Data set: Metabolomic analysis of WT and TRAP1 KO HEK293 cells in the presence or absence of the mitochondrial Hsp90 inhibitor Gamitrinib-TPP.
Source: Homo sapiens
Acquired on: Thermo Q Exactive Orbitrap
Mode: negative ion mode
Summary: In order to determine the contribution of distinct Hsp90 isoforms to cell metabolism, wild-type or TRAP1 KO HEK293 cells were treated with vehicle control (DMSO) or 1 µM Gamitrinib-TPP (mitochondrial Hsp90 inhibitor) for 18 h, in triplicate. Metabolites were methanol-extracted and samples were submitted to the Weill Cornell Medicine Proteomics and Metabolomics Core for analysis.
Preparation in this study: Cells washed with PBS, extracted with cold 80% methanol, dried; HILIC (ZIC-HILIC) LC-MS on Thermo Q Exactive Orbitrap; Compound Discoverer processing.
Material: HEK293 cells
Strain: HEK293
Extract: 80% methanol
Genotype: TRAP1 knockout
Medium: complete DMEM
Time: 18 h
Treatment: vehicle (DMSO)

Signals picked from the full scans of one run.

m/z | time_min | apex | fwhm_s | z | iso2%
190.018 | 10.13 | 9.6e4 | 19 | - | -
91.029 | 10.13 | 9.0e4 | 46 | - | -
567.237 | 10.13 | 7.3e4 | 10 | - | -
322.083 | 10.13 | 6.9e4 | 14 | - | -
150.049 | 10.13 | 6.6e4 | 38 | - | -
245.114 | 10.13 | 4.9e4 | 8 | - | -
403.072 | 10.13 | 4.4e4 | 16 | - | -
183.103 | 10.13 | 4.1e4 | 12 | - | -
698.311 | 10.13 | 4.0e4 | 5 | - | -
302.101 | 10.13 | 4.0e4 | 7 | - | -
159.041 | 10.13 | 3.7e4 | 23 | - | -
742.276 | 10.13 | 3.1e4 | 7 | - | -
131.046 | 10.15 | 2.7e5 | 14 | - | -
118.046 | 10.15 | 2.3e5 | 11 | - | -
261.132 | 10.15 | 1.8e5 | 12 | - | -
228.039 | 10.15 | 1.5e5 | 17 | - | -
546.172 | 10.15 | 1.4e5 | 18 | - | -
124.004 | 10.15 | 1.0e5 | 20 | - | -
392.201 | 10.15 | 8.4e4 | 11 | - | -
545.253 | 10.15 | 5.8e4 | 10 | - | -
166.039 | 10.15 | 5.3e4 | 13 | - | -
292.072 | 10.15 | 3.5e4 | 7 | - | -
188.021 | 10.17 | 3.2e5 | 19 | - | -
95.014 | 10.17 | 2.3e5 | 37 | - | -
323.079 | 10.17 | 2.2e5 | 13 | - | -
112.052 | 10.17 | 1.7e5 | 21 | - | -
589.219 | 10.17 | 1.2e5 | 12 | - | -
242.080 | 10.17 | 1.2e5 | 13 | - | -
131.059 | 10.17 | 9.7e4 | 15 | - | -
250.021 | 10.17 | 9.5e4 | 20 | - | -
118.043 | 10.17 | 8.2e4 | 18 | - | -
157.006 | 10.17 | 7.4e4 | 36 | - | -
147.030 | 10.17 | 6.3e4 | 35 | - | -
284.110 | 10.17 | 3.6e4 | 11 | - | -
125.024 | 10.19 | 3.2e5 | 38 | - | -
128.010 | 10.19 | 1.6e5 | 115 | - | -
99.045 | 10.19 | 9.7e4 | 46 | - | -
297.977 | 10.19 | 5.6e4 | 11 | - | -
81.035 | 10.19 | 4.1e4 | 32 | - | -
366.119 | 10.19 | 3.5e4 | 14 | - | -
